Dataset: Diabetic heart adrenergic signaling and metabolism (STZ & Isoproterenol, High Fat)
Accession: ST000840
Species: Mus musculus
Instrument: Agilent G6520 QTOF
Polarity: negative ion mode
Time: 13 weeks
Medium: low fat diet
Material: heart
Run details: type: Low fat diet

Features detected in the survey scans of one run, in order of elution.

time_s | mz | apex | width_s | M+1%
179 | 1001.541 | 2.0e3 | 11 | 57
179 | 250.138 | 1.8e3 | 8 | -
179 | 453.132 | 1.7e3 | 7 | 35
179 | 1023.525 | 8.3e2 | 8 | 47
179 | 574.202 | 7.9e2 | 11 | -
180 | 460.273 | 2.8e3 | 13 | 31
180 | 504.298 | 2.1e3 | 15 | -
180 | 164.060 | 8.3e2 | 47 | -
180 | 461.271 | 7.7e2 | 17 | -
181 | 479.173 | 3.0e3 | 12 | -
181 | 321.203 | 2.6e3 | 8 | -
181 | 1003.557 | 2.6e3 | 11 | 61
181 | 395.246 | 1.7e3 | 12 | 32
181 | 351.213 | 1.6e3 | 6 | -
181 | 407.149 | 1.2e3 | 26 | -
181 | 439.266 | 1.1e3 | 9 | -
181 | 140.012 | 1.1e3 | 16 | -
182 | 196.033 | 3.9e3 | 19 | -
182 | 977.544 | 1.5e3 | 12 | 41
182 | 979.556 | 1.4e3 | 12 | -
182 | 382.232 | 9.4e2 | 8 | -
182 | 505.294 | 8.5e2 | 8 | -
182 | 978.543 | 8.1e2 | 10 | -
183 | 337.198 | 3.2e3 | 9 | 19
183 | 474.254 | 2.6e3 | 14 | 31
183 | 1005.572 | 2.3e3 | 11 | 46
183 | 241.067 | 2.2e3 | 12 | -
183 | 498.251 | 1.4e3 | 14 | -
183 | 957.577 | 1.1e3 | 9 | 58
183 | 297.111 | 1.1e3 | 10 | -
183 | 382.235 | 9.4e2 | 13 | -
183 | 469.274 | 8.8e2 | 8 | -
183 | 223.023 | 8.1e2 | 37 | -
183 | 458.255 | 8.1e2 | 13 | -
184 | 307.188 | 3.6e3 | 9 | -
184 | 506.313 | 2.9e3 | 19 | 45
184 | 168.984 | 1.5e3 | 10 | -
184 | 520.246 | 1.3e3 | 14 | -
184 | 552.212 | 1.0e3 | 9 | -
184 | 496.234 | 9.6e2 | 15 | -
184 | 218.980 | 9.0e2 | 7 | -
184 | 953.539 | 8.2e2 | 9 | 62
185 | 865.483 | 3.4e3 | 11 | 64
185 | 367.220 | 3.3e3 | 13 | 25
185 | 534.228 | 2.1e3 | 12 | -
185 | 494.234 | 1.9e3 | 14 | -
185 | 237.092 | 1.2e3 | 27 | -
185 | 554.326 | 1.1e3 | 17 | -
185 | 931.563 | 8.1e2 | 10 | 49
186 | 323.182 | 2.4e3 | 9 | 20
186 | 959.586 | 1.4e3 | 7 | 55
186 | 981.571 | 1.2e3 | 11 | -
186 | 455.268 | 1.1e3 | 10 | -
186 | 598.209 | 1.0e3 | 9 | -
186 | 165.070 | 1.0e3 | 22 | -
186 | 436.457 | 8.1e2 | 10 | -
186 | 444.123 | 7.8e2 | 70 | -
187 | 510.225 | 3.9e3 | 14 | 30
187 | 223.077 | 1.8e3 | 55 | -
187 | 411.234 | 1.2e3 | 7 | -
187 | 933.574 | 1.1e3 | 10 | 57
187 | 269.049 | 9.0e2 | 6 | -
187 | 917.577 | 7.7e2 | 11 | -
188 | 284.261 | 1.9e3 | 24 | -
188 | 554.228 | 1.6e3 | 12 | 31
188 | 135.045 | 1.4e3 | 26 | -
188 | 961.605 | 1.4e3 | 9 | 45
188 | 955.556 | 1.0e3 | 11 | -
188 | 709.362 | 9.2e2 | 7 | -
188 | 377.228 | 9.0e2 | 6 | -
189 | 397.218 | 2.1e3 | 9 | 32
189 | 213.119 | 1.9e3 | 23 | -
189 | 596.210 | 9.2e2 | 21 | -
189 | 233.070 | 8.6e2 | 39 | -
189 | 815.474 | 8.1e2 | 8 | -
190 | 841.487 | 3.7e3 | 10 | 55
190 | 318.977 | 1.8e3 | 9 | -
190 | 441.239 | 1.4e3 | 13 | -
190 | 407.153 | 1.1e3 | 9 | -
191 | 289.133 | 1.6e3 | 35 | -
191 | 176.041 | 1.5e3 | 52 | -
191 | 299.124 | 1.3e3 | 8 | -
191 | 208.066 | 1.0e3 | 34 | -
192 | 287.154 | 3.2e3 | 42 | -
192 | 349.196 | 2.8e3 | 9 | 25
192 | 583.251 | 8.5e2 | 9 | -
192 | 819.595 | 8.2e2 | 11 | -
192 | 121.031 | 7.9e2 | 8 | -
193 | 867.499 | 3.1e3 | 14 | 62
193 | 213.121 | 2.2e3 | 6 | -
193 | 494.310 | 1.8e3 | 20 | -
193 | 143.040 | 1.1e3 | 13 | -
194 | 636.198 | 9.0e2 | 49 | -
195 | 263.110 | 2.0e3 | 47 | -
195 | 817.617 | 1.8e3 | 66 | -
195 | 110.030 | 9.3e2 | 13 | -
195 | 397.153 | 8.5e2 | 8 | -
196 | 407.157 | 1.1e3 | 16 | -
196 | 1186.129 | 9.4e2 | 10 | -
197 | 554.236 | 8.9e2 | 5 | -
197 | 384.134 | 8.4e2 | 13 | -
198 | 168.062 | 1.9e3 | 38 | -
198 | 213.119 | 1.8e3 | 13 | -
198 | 844.508 | 1.8e3 | 16 | -
198 | 767.480 | 1.5e3 | 12 | 59
199 | 268.977 | 3.4e3 | 8 | -
199 | 864.500 | 1.0e3 | 13 | -
199 | 729.470 | 8.7e2 | 11 | -
200 | 383.135 | 3.4e3 | 10 | -
200 | 445.358 | 2.1e3 | 32 | -
200 | 385.128 | 1.3e3 | 9 | -
200 | 569.246 | 9.5e2 | 9 | -
200 | 60.992 | 9.2e2 | 28 | -
201 | 843.500 | 2.6e3 | 16 | -
201 | 303.200 | 1.7e3 | 10 | -
201 | 869.518 | 1.3e3 | 16 | -
201 | 1116.704 | 1.0e3 | 11 | 65
201 | 151.057 | 9.9e2 | 37 | -
201 | 863.525 | 7.9e2 | 11 | -
203 | 370.125 | 1.0e3 | 10 | -
203 | 418.289 | 8.9e2 | 8 | -
204 | 285.096 | 2.0e3 | 10 | -
204 | 197.022 | 1.3e3 | 13 | -
204 | 337.176 | 9.7e2 | 11 | -
205 | 309.139 | 3.9e3 | 8 | -
205 | 794.503 | 3.3e3 | 11 | -
205 | 870.529 | 9.0e2 | 24 | -
206 | 371.118 | 1.8e3 | 11 | -
206 | 937.987 | 9.6e2 | 90 | -
206 | 446.214 | 9.1e2 | 12 | -
207 | 812.495 | 1.5e3 | 67 | -
207 | 1102.688 | 1.1e3 | 10 | 83
207 | 165.072 | 9.3e2 | 30 | -
207 | 938.974 | 7.8e2 | 39 | -
208 | 836.527 | 1.1e3 | 28 | 55
208 | 637.196 | 1.0e3 | 70 | -
208 | 818.580 | 8.5e2 | 4 | -
209 | 116.965 | 9.1e2 | 35 | -
209 | 307.153 | 7.9e2 | 11 | -
210 | 242.072 | 3.7e3 | 37 | -
210 | 151.056 | 1.1e3 | 17 | -
210 | 218.030 | 1.0e3 | 18 | -
210 | 208.066 | 9.3e2 | 36 | -
211 | 845.518 | 1.5e3 | 18 | -
211 | 912.549 | 1.3e3 | 24 | 55
211 | 399.245 | 1.2e3 | 14 | -
211 | 110.033 | 1.2e3 | 36 | -
211 | 212.081 | 8.7e2 | 24 | -
211 | 248.970 | 8.6e2 | 15 | -
211 | 368.105 | 8.0e2 | 15 | -
212 | 323.161 | 2.3e3 | 14 | 26
212 | 593.361 | 8.4e2 | 8 | -
212 | 659.560 | 7.9e2 | 33 | -
213 | 355.105 | 1.6e3 | 11 | -
213 | 247.041 | 1.1e3 | 27 | -
213 | 775.504 | 9.2e2 | 7 | -
213 | 519.101 | 7.8e2 | 49 | -
214 | 813.499 | 8.9e2 | 41 | -
215 | 353.266 | 9.3e2 | 11 | -
215 | 579.355 | 9.1e2 | 6 | -
216 | 275.161 | 2.9e3 | 14 | -
216 | 222.093 | 1.7e3 | 37 | -
216 | 154.944 | 1.3e3 | 62 | -
216 | 265.141 | 8.1e2 | 10 | -
217 | 465.132 | 1.1e3 | 23 | -
217 | 258.069 | 1.1e3 | 36 | -
217 | 411.319 | 8.8e2 | 5 | -
217 | 621.588 | 8.0e2 | 40 | -
218 | 838.510 | 3.8e3 | 36 | 56
218 | 360.212 | 1.1e3 | 8 | -
219 | 385.301 | 3.2e3 | 12 | -
219 | 863.544 | 1.7e3 | 27 | -
219 | 114.028 | 1.6e3 | 35 | -
219 | 315.130 | 9.0e2 | 9 | -
219 | 395.253 | 7.7e2 | 7 | -
220 | 309.146 | 2.0e3 | 10 | -
220 | 283.128 | 2.0e3 | 11 | -
220 | 285.093 | 1.8e3 | 28 | -
220 | 209.080 | 1.7e3 | 14 | -
220 | 672.522 | 7.7e2 | 11 | -
220 | 464.308 | 7.7e2 | 11 | -
221 | 818.617 | 1.1e3 | 10 | -
221 | 92.926 | 9.1e2 | 47 | -
221 | 593.353 | 9.0e2 | 26 | -
222 | 862.540 | 3.3e3 | 30 | -
222 | 817.504 | 2.0e3 | 19 | 55
222 | 310.145 | 1.9e3 | 23 | -
222 | 393.243 | 1.7e3 | 13 | -
222 | 163.063 | 9.1e2 | 4 | -
222 | 351.233 | 8.9e2 | 8 | -
222 | 762.505 | 8.1e2 | 24 | -
222 | 168.985 | 8.0e2 | 21 | -
222 | 845.513 | 7.7e2 | 5 | -
223 | 85.028 | 2.0e3 | 58 | -
223 | 309.149 | 1.7e3 | 6 | -
223 | 479.165 | 1.4e3 | 49 | 44
223 | 360.214 | 1.2e3 | 16 | -
223 | 407.152 | 9.6e2 | 24 | -
223 | 353.252 | 8.5e2 | 8 | -
223 | 345.271 | 8.1e2 | 7 | -
224 | 413.328 | 8.4e2 | 12 | -
225 | 286.255 | 1.8e3 | 13 | -
226 | 875.543 | 1.0e3 | 43 | -
226 | 776.494 | 7.7e2 | 7 | -
227 | 175.144 | 1.5e3 | 17 | -
227 | 387.314 | 9.1e2 | 10 | -
228 | 508.291 | 3.3e3 | 15 | -
228 | 735.395 | 1.2e3 | 13 | -
228 | 733.382 | 1.2e3 | 14 | 64
228 | 249.177 | 1.1e3 | 15 | -
228 | 359.112 | 1.1e3 | 20 | -
228 | 397.318 | 1.0e3 | 10 | -
228 | 541.285 | 8.9e2 | 15 | -
228 | 219.133 | 8.8e2 | 16 | -
228 | 499.351 | 8.6e2 | 19 | -
228 | 345.260 | 8.3e2 | 4 | -
229 | 191.176 | 2.7e3 | 14 | -
229 | 860.527 | 2.6e3 | 39 | 54
229 | 310.147 | 1.9e3 | 10 | -
229 | 243.059 | 1.7e3 | 29 | -
229 | 846.517 | 1.4e3 | 15 | -
229 | 135.114 | 1.4e3 | 15 | -
229 | 283.023 | 1.2e3 | 36 | -
229 | 153.088 | 9.3e2 | 15 | -
230 | 409.228 | 2.0e3 | 15 | -
230 | 736.502 | 1.8e3 | 26 | 64
230 | 828.531 | 1.5e3 | 30 | 57
230 | 368.228 | 1.4e3 | 20 | -
230 | 389.218 | 1.2e3 | 11 | -
230 | 679.459 | 8.0e2 | 9 | 65
231 | 511.313 | 2.4e3 | 16 | 35
231 | 874.537 | 1.7e3 | 44 | -
231 | 349.210 | 1.4e3 | 14 | -
231 | 193.118 | 1.1e3 | 16 | -
231 | 677.440 | 9.6e2 | 11 | -
231 | 121.099 | 8.8e2 | 16 | -
231 | 681.468 | 7.7e2 | 12 | -
232 | 387.200 | 2.2e3 | 8 | -
232 | 311.159 | 1.8e3 | 29 | -
232 | 900.553 | 1.7e3 | 40 | -
232 | 391.263 | 1.6e3 | 6 | -
232 | 215.160 | 1.1e3 | 15 | -
232 | 383.305 | 1.1e3 | 5 | -
232 | 388.213 | 8.1e2 | 11 | -
233 | 229.191 | 1.8e3 | 17 | -
233 | 411.227 | 1.3e3 | 8 | -
233 | 295.130 | 1.3e3 | 15 | -
234 | 922.473 | 1.9e3 | 42 | -
234 | 315.223 | 1.8e3 | 13 | -
234 | 406.146 | 1.5e3 | 8 | -
234 | 540.272 | 1.1e3 | 22 | -
234 | 318.244 | 8.0e2 | 11 | -
234 | 653.444 | 8.0e2 | 11 | -
234 | 655.457 | 7.7e2 | 10 | -
235 | 387.207 | 2.3e3 | 9 | -
235 | 299.250 | 1.6e3 | 12 | -
235 | 177.160 | 1.5e3 | 21 | -
235 | 631.457 | 1.2e3 | 11 | -
235 | 901.561 | 1.0e3 | 37 | -
236 | 633.470 | 9.3e2 | 6 | -
236 | 779.514 | 7.9e2 | 7 | -
237 | 539.268 | 3.0e3 | 19 | -
237 | 485.302 | 2.6e3 | 18 | -
237 | 231.205 | 2.2e3 | 17 | -
237 | 861.528 | 1.7e3 | 40 | -
237 | 489.331 | 1.7e3 | 14 | -
237 | 487.312 | 1.0e3 | 13 | -
237 | 247.037 | 7.8e2 | 17 | -
238 | 363.314 | 3.1e3 | 19 | 35
238 | 397.146 | 8.1e2 | 8 | -
239 | 868.523 | 2.3e3 | 49 | -
239 | 924.472 | 1.6e3 | 42 | 55
239 | 143.033 | 1.4e3 | 7 | -
239 | 613.507 | 1.0e3 | 12 | -
239 | 443.129 | 9.9e2 | 12 | -
239 | 515.268 | 8.7e2 | 18 | -
239 | 820.591 | 7.9e2 | 9 | -
240 | 608.461 | 9.7e2 | 7 | -
240 | 611.485 | 9.3e2 | 10 | -
241 | 744.474 | 2.6e3 | 23 | -
241 | 1138.818 | 2.2e3 | 15 | 84
241 | 218.029 | 1.5e3 | 35 | -
241 | 1136.792 | 1.5e3 | 13 | 64
241 | 71.012 | 1.1e3 | 41 | -
241 | 614.510 | 8.0e2 | 13 | -
242 | 345.243 | 1.6e3 | 10 | -
242 | 491.277 | 1.2e3 | 10 | -
242 | 405.254 | 1.1e3 | 15 | -
242 | 95.011 | 1.0e3 | 65 | -
242 | 605.440 | 9.8e2 | 10 | -
242 | 486.304 | 8.5e2 | 9 | -
242 | 799.514 | 7.8e2 | 15 | -
243 | 1113.802 | 3.2e3 | 16 | -
243 | 822.527 | 2.6e3 | 39 | -
243 | 687.396 | 1.7e3 | 22 | 55
243 | 340.204 | 1.7e3 | 20 | -
243 | 607.457 | 1.6e3 | 12 | -
243 | 161.041 | 1.6e3 | 28 | -
243 | 319.004 | 1.1e3 | 12 | -
243 | 765.519 | 1.0e3 | 14 | -
243 | 171.098 | 7.8e2 | 31 | -
244 | 291.228 | 3.2e3 | 15 | -
244 | 493.305 | 1.6e3 | 11 | -
244 | 180.055 | 1.4e3 | 29 | -
244 | 847.532 | 1.1e3 | 13 | -
244 | 800.512 | 9.5e2 | 24 | -
245 | 797.515 | 3.6e3 | 22 | 54
245 | 420.300 | 2.4e3 | 16 | -
245 | 368.103 | 1.8e3 | 33 | -
245 | 552.262 | 1.1e3 | 15 | -
245 | 616.352 | 9.1e2 | 14 | -
245 | 925.471 | 8.7e2 | 21 | -
246 | 363.233 | 3.8e3 | 9 | -
246 | 717.457 | 1.6e3 | 20 | 52
246 | 587.487 | 1.5e3 | 14 | -
246 | 923.474 | 1.3e3 | 43 | -
246 | 820.515 | 1.2e3 | 19 | -
247 | 271.225 | 3.4e3 | 9 | -
247 | 317.216 | 3.1e3 | 12 | -
247 | 946.613 | 1.9e3 | 30 | -
247 | 263.231 | 1.8e3 | 15 | -
247 | 764.517 | 1.7e3 | 22 | -
247 | 1112.949 | 1.5e3 | 17 | -
247 | 830.518 | 1.2e3 | 24 | 68
247 | 685.582 | 1.1e3 | 27 | -
247 | 507.318 | 1.1e3 | 6 | -
247 | 131.032 | 9.8e2 | 4 | -
247 | 360.999 | 9.5e2 | 48 | -
247 | 1039.846 | 9.3e2 | 14 | -
248 | 803.509 | 3.5e3 | 19 | -
248 | 794.506 | 3.4e3 | 17 | -
248 | 379.234 | 2.5e3 | 19 | -
248 | 850.491 | 1.6e3 | 45 | -
248 | 1186.712 | 1.5e3 | 20 | 72
248 | 642.543 | 1.3e3 | 46 | 57
248 | 593.860 | 9.0e2 | 15 | -
248 | 789.517 | 8.6e2 | 11 | -
248 | 601.443 | 8.6e2 | 8 | -
248 | 505.312 | 7.9e2 | 10 | -
249 | 297.135 | 1.9e3 | 27 | -
249 | 491.285 | 1.7e3 | 9 | -
249 | 823.531 | 1.7e3 | 33 | 66
249 | 143.031 | 1.6e3 | 37 | -
249 | 299.254 | 1.4e3 | 8 | -
249 | 107.044 | 1.3e3 | 9 | -
249 | 325.179 | 1.3e3 | 14 | -
249 | 1114.811 | 1.2e3 | 16 | -
249 | 599.434 | 9.5e2 | 10 | -
249 | 724.513 | 8.0e2 | 33 | -
250 | 361.228 | 3.4e3 | 11 | 29
250 | 315.203 | 3.2e3 | 14 | -
250 | 261.216 | 1.9e3 | 13 | -
250 | 559.458 | 1.5e3 | 12 | -
250 | 319.001 | 1.3e3 | 49 | -
250 | 369.109 | 1.2e3 | 57 | -
251 | 581.443 | 2.7e3 | 11 | 51
251 | 1185.709 | 2.0e3 | 25 | -
251 | 849.489 | 1.6e3 | 34 | -
251 | 788.509 | 1.3e3 | 55 | -
252 | 592.352 | 2.6e3 | 26 | 74
252 | 236.089 | 1.3e3 | 12 | -
252 | 341.104 | 1.1e3 | 10 | -
252 | 1034.754 | 1.1e3 | 12 | 90
252 | 1058.757 | 1.0e3 | 17 | 89
252 | 826.506 | 9.7e2 | 39 | -
252 | 829.522 | 8.9e2 | 24 | -
252 | 519.101 | 8.3e2 | 30 | -
252 | 901.552 | 8.3e2 | 9 | -
253 | 945.613 | 2.9e3 | 30 | -
253 | 418.285 | 2.8e3 | 13 | -
253 | 776.527 | 1.5e3 | 17 | -
254 | 557.441 | 2.3e3 | 10 | 43
254 | 273.179 | 2.2e3 | 14 | -
254 | 784.476 | 1.9e3 | 53 | -
254 | 299.249 | 1.5e3 | 5 | -
254 | 685.381 | 1.5e3 | 23 | 52
254 | 343.116 | 9.9e2 | 9 | -
254 | 436.281 | 9.4e2 | 6 | -
254 | 555.421 | 8.3e2 | 6 | -
254 | 1010.751 | 7.8e2 | 9 | -
255 | 435.286 | 2.4e3 | 15 | -
255 | 1060.770 | 2.1e3 | 16 | 64
255 | 1082.754 | 1.5e3 | 18 | 75
255 | 271.100 | 1.4e3 | 23 | -
255 | 1198.193 | 1.0e3 | 13 | -
255 | 876.551 | 8.6e2 | 14 | -
255 | 851.517 | 8.6e2 | 13 | -
255 | 174.027 | 1.7e3 | 28 | -
255 | 394.284 | 1.4e3 | 11 | -
255 | 325.184 | 1.1e3 | 13 | -
255 | 731.465 | 8.3e2 | 12 | -
256 | 779.504 | 2.1e3 | 41 | -
256 | 317.206 | 1.5e3 | 18 | -
256 | 176.035 | 1.2e3 | 26 | -
256 | 298.049 | 1.0e3 | 7 | -
256 | 533.442 | 9.8e2 | 5 | -
256 | 335.212 | 9.3e2 | 16 | -
256 | 537.307 | 7.7e2 | 16 | -
257 | 467.307 | 2.9e3 | 12 | 38
257 | 921.612 | 1.7e3 | 25 | 64
